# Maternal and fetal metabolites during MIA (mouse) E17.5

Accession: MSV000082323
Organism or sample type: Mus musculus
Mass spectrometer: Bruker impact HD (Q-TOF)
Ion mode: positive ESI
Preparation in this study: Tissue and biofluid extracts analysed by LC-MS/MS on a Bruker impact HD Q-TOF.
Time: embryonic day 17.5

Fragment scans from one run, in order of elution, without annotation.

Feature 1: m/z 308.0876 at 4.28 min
77.0120: 0.648
121.0297: 0.519
161.0238: 0.537
170.0139: 0.481
181.0199: 1.000
183.1721: 0.463
184.0770: 0.815
185.0737: 0.648
189.1417: 0.556
212.8788: 0.537
224.0861: 0.500
240.0947: 0.722
242.9357: 0.500
257.9756: 0.463
258.0465: 0.481
258.9200: 0.444
270.9910: 0.463
276.7302: 0.833
276.8716: 0.629
277.1618: 0.833
285.0787: 0.722
286.1646: 0.481

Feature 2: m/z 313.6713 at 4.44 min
86.0931: 0.068
114.9992: 0.084
118.9183: 0.144
167.0450: 0.073
184.0737: 0.157
208.9750: 0.060
222.9496: 0.068
228.9742: 0.113
239.2422: 0.092
240.1097: 0.136
251.1526: 0.073
255.0691: 0.060
268.1492: 0.157
277.1555: 0.312
277.1997: 0.097
280.0896: 0.089
286.1074: 0.060
286.1383: 0.066
290.8649: 0.079
295.0013: 0.060
296.1407: 0.076
313.6700: 1.000

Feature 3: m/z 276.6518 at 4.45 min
85.0992: 0.329
118.9163: 0.186
130.9693: 0.229
151.1449: 0.414
158.0441: 0.557
167.0454: 0.428
180.9624: 0.314
198.9624: 1.000
199.0862: 0.271
207.0523: 0.343
214.9395: 0.757
221.9923: 0.457
229.1410: 0.286
234.9486: 0.214
241.0046: 0.329
251.0770: 0.371
267.8681: 0.486
268.1553: 0.500
275.1414: 0.271

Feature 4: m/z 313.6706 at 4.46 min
108.9965: 0.158
126.9526: 0.291
130.9999: 0.291
143.0211: 0.190
149.0594: 0.146
159.0093: 0.184
162.9300: 0.139
167.0366: 0.222
168.9589: 0.127
184.0724: 0.203
196.9267: 0.139
210.9328: 0.190
216.9790: 0.152
218.9881: 0.165
228.9790: 0.152
240.0947: 0.139
241.9833: 0.165
259.0953: 0.152
277.1503: 0.158
278.1570: 0.222
286.1599: 0.209
313.6723: 1.000

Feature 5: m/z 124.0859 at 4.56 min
79.0536: 0.135
82.9453: 0.117
84.9572: 0.054
113.9613: 0.179
124.0882: 1.000

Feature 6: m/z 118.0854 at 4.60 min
116.9024: 0.116
118.0855: 1.000

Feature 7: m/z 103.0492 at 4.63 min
79.0161: 0.218
80.0168: 0.082
88.0227: 1.000
91.0210: 0.035
97.0286: 0.777
103.0489: 0.050

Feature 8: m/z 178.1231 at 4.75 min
118.0847: 0.051
119.0508: 0.169
135.9233: 0.083
138.0792: 0.083
148.9700: 0.067
149.0113: 0.181
150.0162: 0.169
167.0220: 0.161
178.1247: 1.000

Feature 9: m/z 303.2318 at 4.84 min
79.0535: 0.069
95.0858: 0.121
99.0816: 0.067
104.0466: 0.064
105.0745: 0.136
117.0694: 0.116
130.8881: 0.074
131.0892: 0.106
133.0992: 0.104
153.0862: 0.079
159.1226: 0.064
175.1365: 0.086
183.1210: 0.116
192.0638: 0.064
219.1391: 0.119
246.0334: 0.072
261.1830: 0.094
267.2068: 0.089
277.9334: 0.072
279.8834: 0.069
285.2260: 0.111
303.2288: 1.000

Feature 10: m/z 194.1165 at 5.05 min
107.0705: 0.074
115.0356: 0.101
123.0786: 0.082
131.0001: 0.086
133.0858: 0.335
135.0453: 0.311
136.0491: 0.078
148.9865: 0.070
149.0072: 0.058
154.9344: 0.097
168.8921: 0.086
168.9397: 0.047
174.9923: 0.086
177.0141: 0.117
188.9683: 0.062
192.0096: 0.109
194.1156: 1.000

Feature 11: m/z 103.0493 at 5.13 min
79.0171: 0.175
85.0269: 0.048
88.0229: 0.662
97.0279: 1.000
100.0278: 0.039
103.0510: 0.044

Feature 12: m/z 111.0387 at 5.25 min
87.0030: 0.779
88.0233: 0.260
96.0081: 1.000
99.0096: 0.191
108.0250: 0.366

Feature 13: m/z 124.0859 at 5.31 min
100.0320: 0.200
124.0860: 1.000

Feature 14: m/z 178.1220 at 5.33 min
91.0546: 0.091
101.0021: 0.063
115.9533: 0.077
119.0474: 0.119
149.0075: 0.126
167.0224: 0.091
172.9595: 0.042
178.1198: 1.000

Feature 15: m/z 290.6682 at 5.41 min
104.1054: 0.822
184.0735: 0.889
184.9795: 0.467
198.9631: 0.578
204.8908: 0.355
226.8287: 0.355
227.1878: 0.622
240.1559: 0.489
242.9389: 0.645
252.9536: 0.689
257.9319: 0.511
266.9993: 0.533
281.0677: 0.600
282.1605: 0.711
284.9273: 0.355
286.8189: 0.645
289.1225: 1.000

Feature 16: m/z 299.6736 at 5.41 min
86.0945: 0.401
118.9233: 0.155
121.0988: 0.134
149.0154: 0.246
162.9880: 0.148
172.9576: 0.190
180.9528: 0.204
184.0706: 0.345
210.9589: 0.099
228.9822: 0.204
233.9942: 0.141
239.2230: 0.141
243.0187: 0.085
255.2493: 0.183
282.0681: 0.197
290.7818: 0.162
296.0488: 0.092
299.6739: 1.000

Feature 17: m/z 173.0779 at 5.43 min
131.9270: 0.073
144.9931: 0.042
149.9435: 0.122
150.0121: 0.080
167.9510: 0.037
170.9212: 0.035
173.0784: 1.000

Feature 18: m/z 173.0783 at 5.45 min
101.0554: 0.066
131.9280: 0.118
132.0018: 0.046
132.9321: 0.056
149.0110: 0.087
149.9375: 0.135
150.0302: 0.074
173.0766: 1.000

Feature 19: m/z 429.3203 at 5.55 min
80.9517: 0.076
100.9997: 0.067
149.0124: 0.053
163.0213: 0.055
184.9832: 0.059
199.9963: 0.053
225.1167: 0.048
251.0540: 0.038
251.9575: 0.036
265.2415: 0.061
274.0910: 0.061
276.9554: 0.038
277.2311: 0.044
310.2073: 0.107
338.2018: 0.063
346.1388: 0.046
351.1608: 0.057
383.1686: 0.067
385.9282: 0.051
414.9926: 0.046
427.3023: 0.044
429.3181: 1.000

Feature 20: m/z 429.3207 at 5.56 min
82.9374: 0.047
86.0966: 0.033
99.0464: 0.047
171.0700: 0.059
184.0699: 0.057
194.9874: 0.054
262.0102: 0.054
276.8879: 0.068
289.9804: 0.045
300.9724: 0.045
302.8786: 0.066
327.3967: 0.061
378.8185: 0.054
380.9999: 0.050
388.1227: 0.078
426.9268: 0.066
427.1729: 0.047
429.3213: 1.000

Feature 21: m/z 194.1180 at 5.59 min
119.0001: 0.090
120.0459: 0.067
135.0461: 0.094
149.0103: 0.191
152.9630: 0.064
164.9892: 0.120
170.0634: 0.090
170.9474: 0.100
171.9911: 0.060
179.0972: 0.110
184.9909: 0.144
194.1154: 1.000

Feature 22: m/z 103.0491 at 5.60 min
79.0175: 0.259
87.9641: 0.066
88.0224: 1.000
91.0250: 0.050
97.0279: 0.332
100.0342: 0.055

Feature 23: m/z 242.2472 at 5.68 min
88.0747: 0.129
100.0754: 0.046
113.0964: 0.067
165.0035: 0.037
173.0764: 0.053
180.9871: 0.051
219.0402: 0.088
242.2450: 1.000

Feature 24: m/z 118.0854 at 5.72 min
116.0187: 0.109
118.0857: 1.000

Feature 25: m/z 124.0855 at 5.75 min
84.0461: 0.104
100.0286: 0.094
112.0263: 0.088
113.0344: 0.071
113.9628: 0.091
124.0862: 1.000

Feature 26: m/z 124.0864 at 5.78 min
123.0587: 0.260
123.0901: 0.158
124.0331: 0.196
124.0877: 1.000

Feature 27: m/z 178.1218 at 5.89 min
116.9747: 0.065
119.0498: 0.110
130.9828: 0.103
149.0187: 0.092
153.9374: 0.079
167.0229: 0.103
178.1209: 1.000

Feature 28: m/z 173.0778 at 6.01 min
130.0635: 0.061
131.9277: 0.059
149.9370: 0.037
150.0141: 0.048
173.0769: 1.000

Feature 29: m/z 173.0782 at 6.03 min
90.9764: 0.107
96.9340: 0.110
131.9273: 0.080
149.0111: 0.053
149.9393: 0.092
150.0137: 0.145
151.9320: 0.047
167.9488: 0.080
173.0771: 1.000

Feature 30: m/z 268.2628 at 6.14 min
80.9451: 0.084
83.0830: 0.096
95.0867: 0.113
97.0630: 0.092
100.0715: 0.100
114.0935: 0.096
123.1076: 0.193
135.1169: 0.109
140.0258: 0.121
142.1185: 0.084
170.9587: 0.134
177.0056: 0.092
190.0382: 0.167
195.0170: 0.084
196.1781: 0.084
212.9975: 0.138
215.1476: 0.113
219.2354: 0.146
221.1494: 0.105
234.2185: 0.167
251.2460: 0.234
268.2598: 1.000

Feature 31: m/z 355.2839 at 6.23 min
111.1140: 0.045
127.1477: 0.109
130.8897: 0.057
171.0604: 0.064
202.0122: 0.091
238.9127: 0.064
238.9665: 0.068
245.0651: 0.083
245.2170: 0.121
247.0082: 0.079
263.2318: 0.117
279.0766: 0.076
294.9581: 0.083
313.3038: 0.057
327.8779: 0.109
329.8441: 0.060
331.3113: 0.419
332.1060: 0.053
336.2211: 0.079
355.2791: 1.000

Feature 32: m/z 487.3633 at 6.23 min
135.0050: 0.051
228.9128: 0.053
228.9956: 0.072
230.8877: 0.055
234.2859: 0.099
252.8989: 0.044
335.0073: 0.051
337.2054: 0.061
355.9984: 0.046
360.8933: 0.046
361.0795: 0.042
362.7737: 0.105
369.1199: 0.051
378.8875: 0.055
383.1897: 0.065
392.1506: 0.049
407.1493: 0.055
439.2427: 0.070
443.2319: 0.070
453.1696: 0.059
472.6688: 0.049
487.3593: 1.000

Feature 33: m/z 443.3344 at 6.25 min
138.1386: 0.069
158.9600: 0.071
162.9206: 0.066
172.9551: 0.056
183.8502: 0.042
192.9758: 0.074
193.0395: 0.050
208.1278: 0.045
228.9605: 0.116
244.9264: 0.042
285.0770: 0.045
303.8287: 0.079
305.9686: 0.050
323.8894: 0.040
339.2264: 0.050
344.2713: 0.045
366.8443: 0.056
388.1197: 0.085
393.0557: 0.045
413.2838: 0.063
426.3180: 0.074
443.3362: 1.000

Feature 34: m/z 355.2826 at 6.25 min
75.0245: 0.094
113.0766: 0.094
118.0709: 0.143
145.0661: 0.143
158.9838: 0.138
159.0064: 0.103
174.0799: 0.148
198.9322: 0.133
213.0842: 0.059
214.9227: 0.084
222.1893: 0.128
228.9331: 0.113
246.2295: 0.133
247.2392: 0.099
263.2424: 0.128
269.8517: 0.089
313.2914: 0.103
331.2990: 0.251
334.2006: 0.099
337.2898: 0.158
353.2291: 0.103
355.2798: 1.000

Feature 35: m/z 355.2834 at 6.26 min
75.0243: 0.121
80.9502: 0.117
85.0646: 0.133
186.9984: 0.175
216.2176: 0.154
227.0594: 0.092
245.2270: 0.262
248.1438: 0.158
256.9120: 0.088
263.2390: 0.233
274.9926: 0.188
308.9816: 0.100
313.2918: 0.075
318.9037: 0.083
323.9746: 0.137
328.1583: 0.096
328.6661: 0.096
331.2130: 0.083
331.3040: 0.608
348.8936: 0.067
353.2760: 0.096
355.2782: 1.000

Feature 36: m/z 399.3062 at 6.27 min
198.9236: 0.079
205.0053: 0.076
213.9298: 0.098
214.9907: 0.066
226.0147: 0.076
229.1565: 0.050
232.9021: 0.066
238.0927: 0.085
254.1281: 0.117
271.0343: 0.079
312.1574: 0.073
317.0042: 0.076
320.8890: 0.063
330.2025: 0.076
337.1965: 0.129
339.2174: 0.060
340.0119: 0.073
359.1566: 0.054
364.9453: 0.063
391.3561: 0.066
395.2296: 0.079
399.3094: 1.000

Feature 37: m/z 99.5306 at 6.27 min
87.0057: 0.886
88.0208: 0.857
96.0137: 1.000
97.0246: 0.943

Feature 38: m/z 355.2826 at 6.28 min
103.0741: 0.076
111.0525: 0.059
119.0856: 0.059
130.9967: 0.061
135.0831: 0.121
149.1371: 0.054
181.1548: 0.069
186.1660: 0.069
229.8478: 0.116
235.2330: 0.080
255.0230: 0.076
305.2970: 0.116
309.1479: 0.078
313.2945: 0.125
318.9076: 0.071
331.3035: 0.099
332.3054: 0.113
340.3994: 0.083
348.8614: 0.059
349.9253: 0.061
353.2783: 0.059
355.2795: 1.000

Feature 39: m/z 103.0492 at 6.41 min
79.0207: 0.073
88.0228: 1.000
97.0292: 0.489
98.0321: 0.073
100.0310: 0.155

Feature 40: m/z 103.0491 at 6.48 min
79.0170: 0.297
82.0222: 0.041
84.9581: 0.047
88.0229: 1.000
89.0202: 0.065
91.0283: 0.047
97.0278: 0.573
98.0239: 0.052
103.0516: 0.070

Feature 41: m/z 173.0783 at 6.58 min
90.9034: 0.061
130.0594: 0.205
131.9297: 0.110
149.9393: 0.076
173.0762: 1.000

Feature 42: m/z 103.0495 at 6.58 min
79.0143: 0.297
85.0297: 0.040
88.0238: 1.000
88.1119: 0.057
97.0287: 0.360
103.0500: 0.158

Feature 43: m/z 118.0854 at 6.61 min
76.9317: 0.048
94.9413: 0.094
107.0231: 0.031
118.0844: 1.000

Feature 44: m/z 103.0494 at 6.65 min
79.0158: 0.158
84.0434: 0.045
88.0231: 1.000
88.0627: 0.025
91.0274: 0.083
97.0274: 0.779
99.0263: 0.049
100.0303: 0.027
100.1353: 0.049
103.0507: 0.051

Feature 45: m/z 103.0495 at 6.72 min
79.0154: 0.131
84.9562: 0.064
88.0008: 0.092
88.0218: 0.787
88.1216: 0.044
91.0280: 0.179
97.0038: 0.151
97.0294: 1.000

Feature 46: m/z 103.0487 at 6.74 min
79.0182: 0.207
84.9580: 0.045
88.0236: 1.000
89.0210: 0.068
97.0281: 0.686
100.0341: 0.064
103.0489: 0.036

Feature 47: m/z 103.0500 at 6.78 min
79.0171: 0.121
88.0235: 1.000
91.0202: 0.095
97.0285: 0.503
103.0513: 0.129

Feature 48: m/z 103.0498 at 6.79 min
79.0173: 1.000
88.0221: 0.955
96.9184: 0.053
97.0290: 0.711
97.1121: 0.034
100.0315: 0.098
103.0478: 0.063

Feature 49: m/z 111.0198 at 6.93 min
77.9985: 0.255
87.0045: 0.628
87.0687: 0.234
88.0176: 0.146
95.9145: 0.102
96.0081: 0.723
96.0823: 0.102
96.9925: 0.248
97.0095: 0.431
98.8842: 0.131
99.0123: 1.000

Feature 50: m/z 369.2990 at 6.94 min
97.0358: 0.075
163.9520: 0.081
166.0297: 0.078
206.9829: 0.137
214.9834: 0.062
216.9750: 0.056
236.0368: 0.062
242.1146: 0.075
249.0354: 0.088
255.0291: 0.059
256.9861: 0.100
276.1165: 0.066
322.9038: 0.081
326.7310: 0.053
335.1411: 0.072
341.2469: 0.078
343.9876: 0.066
349.6800: 0.059
359.7698: 0.075
367.2388: 0.056
367.2800: 0.062
369.2973: 1.000

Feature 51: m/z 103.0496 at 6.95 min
79.0169: 0.223
88.0228: 1.000
97.0295: 0.278
97.1298: 0.049
100.0304: 0.108
103.0501: 0.106

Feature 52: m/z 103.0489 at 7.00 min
79.0179: 0.345
84.9599: 0.058
88.0229: 1.000
90.9997: 0.066
97.0282: 0.696
103.0523: 0.146

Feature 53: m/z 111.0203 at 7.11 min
87.0033: 0.879
88.0025: 0.917
96.0066: 1.000
97.0070: 0.750
100.0107: 0.444
106.0171: 0.398
108.0189: 0.324

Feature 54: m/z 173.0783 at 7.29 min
87.0237: 0.045
95.0156: 0.035
130.0616: 0.060
133.9258: 0.065
173.0784: 1.000

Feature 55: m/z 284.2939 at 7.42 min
97.0991: 0.742
154.0159: 0.807
159.1130: 0.516
172.1505: 0.839
191.1735: 0.968
208.9990: 0.742
209.0253: 1.000
240.2341: 0.936
243.0697: 0.742
248.2567: 0.516
265.2247: 0.775
282.2805: 0.678

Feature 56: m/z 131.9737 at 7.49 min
97.0087: 0.359
97.0284: 0.348
97.9904: 0.163
98.0141: 0.261
108.8765: 0.120
109.0192: 0.337
111.0214: 1.000
113.9637: 0.174
115.9590: 0.272
121.0330: 0.370

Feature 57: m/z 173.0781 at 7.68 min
116.9748: 0.059
131.9294: 0.092
137.9649: 0.056
139.0109: 0.109
149.9368: 0.045
151.9430: 0.067
160.9950: 0.072
167.9516: 0.128
173.0788: 1.000

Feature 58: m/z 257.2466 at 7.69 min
86.0979: 0.149
89.0575: 0.102
97.0652: 0.094
101.0563: 0.272
103.0631: 0.051
139.1107: 0.115
141.9755: 0.068
146.0087: 0.085
163.1479: 0.102
177.0149: 0.081
209.9361: 0.060
210.9289: 0.072
237.2156: 0.089
250.9331: 0.111
257.2476: 1.000

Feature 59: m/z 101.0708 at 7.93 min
98.0072: 0.097
101.0712: 1.000

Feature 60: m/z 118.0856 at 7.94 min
115.5261: 0.048
118.0859: 1.000

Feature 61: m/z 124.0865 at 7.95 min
115.9622: 0.057
124.0858: 1.000

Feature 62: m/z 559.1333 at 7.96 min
82.9404: 0.086
109.1014: 0.080
175.0751: 0.066
226.9426: 0.113
281.0523: 0.066
299.9322: 0.093
318.9001: 0.100
329.7990: 0.090
338.1593: 0.076
355.0896: 0.083
372.0796: 0.070
401.8039: 0.090
402.7807: 0.093
421.2503: 0.106
450.9983: 0.076
473.1473: 0.110
492.1124: 0.070
507.7590: 0.080
513.1136: 0.070
517.8417: 0.130
538.2551: 0.083
559.1281: 1.000

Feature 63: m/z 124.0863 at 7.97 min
123.0912: 0.203
124.0324: 0.090
124.0870: 1.000
